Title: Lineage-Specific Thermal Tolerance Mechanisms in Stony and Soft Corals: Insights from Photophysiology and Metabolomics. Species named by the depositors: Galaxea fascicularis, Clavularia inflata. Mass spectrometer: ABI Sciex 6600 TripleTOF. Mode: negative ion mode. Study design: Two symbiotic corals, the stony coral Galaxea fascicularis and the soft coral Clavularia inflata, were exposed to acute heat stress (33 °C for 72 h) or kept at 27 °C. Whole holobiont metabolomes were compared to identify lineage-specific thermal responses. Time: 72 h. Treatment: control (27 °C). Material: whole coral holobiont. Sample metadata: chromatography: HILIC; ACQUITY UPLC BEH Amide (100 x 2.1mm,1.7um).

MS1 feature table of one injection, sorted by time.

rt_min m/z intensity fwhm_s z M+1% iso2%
2.63 178.978 1.7e6 5 - - -
2.63 194.956 1.3e6 6 - - -
2.63 398.138 9.0e5 11 - - -
2.63 750.341 8.8e5 7 - - -
2.64 89.014 1.1e7 43 - - -
2.64 1005.534 7.2e6 4 1 54 44
2.64 176.981 3.7e6 5 - - -
2.64 1000.564 3.1e6 14 1 47 -
2.64 110.281 2.5e6 3 - - -
2.64 114.010 1.8e6 7 - - -
2.64 103.030 1.4e6 39 - - -
2.64 828.576 1.3e6 6 - - -
2.64 159.966 1.3e6 5 - - -
2.64 1015.501 1.2e6 3 - - -
2.65 110.393 5.7e6 5 - - -
2.65 110.170 5.3e6 3 3 17 -
2.65 367.115 4.5e6 19 1 14 -
2.65 521.289 3.9e6 3 - - -
2.65 733.321 1.5e6 9 - - -
2.65 1049.476 1.2e6 3 - - -
2.65 448.283 1.2e6 12 - - -
2.65 579.284 1.2e6 3 - - -
2.65 192.031 1.2e6 34 - - -
2.66 110.505 4.5e6 4 - - -
2.66 549.228 4.4e6 5 1 42 -
2.66 1051.484 2.2e6 3 - - -
2.66 384.070 2.1e6 8 - - -
2.66 496.157 1.8e6 6 - - -
2.66 110.616 1.5e6 3 - - -
2.66 342.120 1.5e6 11 - - -
2.66 492.163 1.2e6 7 - - -
2.66 107.044 7.9e5 10 - - -
2.66 989.495 7.2e5 8 - - -
2.67 613.244 1.3e7 3 1 27 46
2.67 979.519 1.1e7 3 1 62 68
2.67 575.227 3.7e6 4 1 31 -
2.67 649.207 3.4e6 3 - - -
2.67 665.185 3.1e6 3 - - -
2.67 176.035 2.3e6 5 - - -
2.67 367.212 2.1e6 10 - - -
2.67 489.126 1.7e6 3 - - -
2.67 185.046 1.4e6 19 - - -
2.67 238.012 1.2e6 10 - - -
2.67 242.032 1.2e6 5 - - -
2.67 98.976 9.5e5 17 - - -
2.67 963.486 8.9e5 4 - - -
2.67 96.970 8.9e5 9 - - -
2.68 136.892 7.7e6 9 - - -
2.68 525.090 6.0e6 3 1 35 74
2.68 107.279 5.2e6 4 3 36 -
2.68 107.391 3.1e6 4 - - -
2.68 270.110 2.8e6 5 - - -
2.68 651.206 2.7e6 4 - - -
2.68 243.099 2.0e6 5 - - -
2.68 353.099 1.7e6 4 - - -
2.68 1010.528 1.5e6 13 - - -
2.68 152.047 1.4e6 3 - - -
2.68 153.869 1.3e6 20 - - -
2.68 582.378 1.2e6 6 - - -
2.68 107.726 1.2e6 5 - - -
2.68 155.046 1.2e6 6 - - -
2.68 217.030 1.1e6 13 - - -
2.68 629.211 1.1e6 3 - - -
2.68 107.501 1.1e6 6 - - -
2.68 156.931 8.0e5 9 - - -
2.68 193.000 7.4e5 20 - - -
2.68 137.995 7.2e5 6 - - -
2.68 233.057 6.6e5 4 - - -
2.69 107.503 7.8e6 3 3 20 -
2.69 705.290 7.1e6 8 1 38 -
2.69 976.568 4.1e6 6 1 58 -
2.69 553.269 3.3e6 4 1 33 -
2.69 107.727 2.5e6 3 - - -
2.69 206.023 1.9e6 19 - - -
2.69 657.140 1.7e6 9 - - -
2.69 261.036 1.6e6 2 - - -
2.69 299.010 1.5e6 4 - - -
2.69 577.269 1.4e6 3 - - -
2.69 205.025 1.4e6 7 - - -
2.69 86.001 1.3e6 5 - - -
2.69 218.031 1.2e6 4 - - -
2.69 210.041 1.2e6 27 - - -
2.69 107.837 1.1e6 3 - - -
2.69 352.221 1.0e6 7 - - -
2.69 125.036 9.6e5 37 - - -
2.69 247.024 9.5e5 9 - - -
2.70 707.307 9.0e6 9 1 35 35
2.70 222.018 7.8e6 20 1 14 33
2.70 297.013 4.0e6 5 - - -
2.70 228.028 2.8e6 12 - - -
2.70 71.463 2.8e6 4 - - -
2.70 168.914 1.9e6 18 - - -
2.70 955.511 1.7e6 3 - - -
2.70 953.504 1.7e6 5 - - -
2.70 687.338 1.6e6 11 1 60 -
2.70 243.992 1.6e6 19 - - -
2.70 681.290 1.3e6 7 - - -
2.70 71.574 1.2e6 4 - - -
2.70 216.981 1.2e6 17 - - -
2.70 155.866 1.2e6 7 - - -
2.70 515.301 1.0e6 6 - - -
2.70 208.020 8.5e5 10 - - -
2.72 481.257 1.0e7 3 1 24 -
2.72 951.577 5.7e6 4 1 53 54
2.72 497.325 5.0e6 3 1 32 -
2.72 1009.526 2.1e6 15 - - -
2.72 439.138 2.1e6 5 - - -
2.72 541.269 1.8e6 3 - - -
2.72 830.585 1.7e6 11 1 55 -
2.72 549.453 1.2e6 5 - - -
2.72 182.930 9.4e5 5 - - -
2.72 537.453 9.1e5 6 - - -
2.72 1011.529 8.5e5 12 - - -
2.72 630.415 8.4e5 6 - - -
2.73 124.991 4.0e6 18 - - -
2.73 941.503 3.8e6 5 1 73 -
2.73 627.285 3.4e6 3 - - -
2.73 108.902 2.6e6 13 - - -
2.73 150.861 1.1e6 17 - - -
2.73 204.825 9.3e5 12 - - -
2.73 568.223 7.6e5 3 - - -
2.73 183.007 7.0e5 9 - - -
2.74 155.911 6.0e6 17 - - -
2.74 148.864 5.4e6 19 - - -
2.74 157.908 5.1e6 17 - - -
2.74 923.551 3.5e6 5 1 50 -
2.74 925.564 3.4e6 4 1 52 39
2.74 483.309 2.4e6 6 1 29 -
2.74 921.534 2.3e6 5 1 50 -
2.74 110.899 1.6e6 13 - - -
2.74 919.520 1.5e6 4 1 55 -
2.74 311.296 1.0e6 7 - - -
2.74 985.523 8.2e5 17 - - -
2.74 523.437 7.5e5 5 - - -
2.75 1007.514 2.0e6 12 1 56 -
2.75 984.516 8.2e5 13 - - -
2.76 248.018 4.1e6 9 - - -
2.76 340.115 1.4e6 3 - - -
2.76 159.905 1.2e6 16 - - -
2.76 135.051 1.0e6 4 - - -
2.76 401.157 9.2e5 3 - - -
2.76 445.149 6.6e5 4 - - -
2.77 246.021 1.2e7 9 - - -
2.77 469.294 5.1e6 3 - - -
2.77 197.808 4.7e6 3 - - -
2.77 96.922 4.1e6 16 - - -
2.77 195.811 3.8e6 3 - - -
2.77 335.223 2.2e6 5 - - -
2.77 1023.510 2.0e6 7 1 69 -
2.77 710.454 1.2e6 3 - - -
2.77 981.497 9.8e5 10 1 57 -
2.77 660.461 8.8e5 5 - - -
2.77 191.046 8.8e5 9 - - -
2.77 897.534 7.3e5 3 - - -
2.77 327.218 7.3e5 13 - - -
2.77 212.112 6.9e5 3 - - -
2.78 1025.523 2.7e6 7 1 48 49
2.78 505.300 8.3e5 3 - - -
2.79 282.040 8.5e5 7 - - -
2.80 593.256 2.3e6 3 - - -
2.80 999.507 1.5e6 6 1 60 62
2.80 466.149 9.8e5 5 - - -
2.80 997.490 7.6e5 6 1 93 -
2.80 545.253 6.6e5 9 - - -
2.81 243.062 9.8e6 9 1 9 -
2.81 417.152 4.8e6 4 1 18 -
2.81 371.110 2.3e6 17 - - -
2.81 511.075 2.2e6 4 1 34 71
2.81 86.001 7.2e5 10 - - -
2.83 405.278 5.5e6 3 1 25 -
2.83 613.230 2.6e6 3 - - -
2.83 403.262 2.2e6 4 - - -
2.83 487.253 1.6e6 5 - - -
2.83 615.229 1.3e6 3 - - -
2.83 391.262 1.2e6 8 - - -
2.83 560.166 1.1e6 17 - - -
2.83 651.206 1.1e6 3 - - -
2.83 574.181 1.0e6 5 - - -
2.83 257.078 1.0e6 3 - - -
2.83 303.233 8.7e5 9 - - -
2.83 691.301 8.5e5 14 - - -
2.83 981.346 6.7e5 17 - - -
2.83 354.986 6.5e5 5 - - -
2.83 200.057 6.3e5 22 - - -
2.84 197.808 6.4e6 4 - - -
2.84 195.811 5.4e6 4 - - -
2.84 283.264 1.4e6 3 - - -
2.84 360.095 1.2e6 3 - - -
2.84 647.526 9.4e5 5 - - -
2.84 553.269 9.1e5 3 - - -
2.84 265.146 7.7e5 6 - - -
2.86 673.171 1.8e6 3 1 59 55
2.86 384.889 6.2e5 11 - - -
2.87 75.009 7.7e6 5 - - -
2.87 194.046 3.4e6 4 - - -
2.87 141.019 2.6e6 20 - - -
2.87 270.110 1.8e6 3 - - -
2.87 716.177 1.2e6 5 - - -
2.87 369.228 9.5e5 16 - - -
2.87 718.176 8.5e5 3 - - -
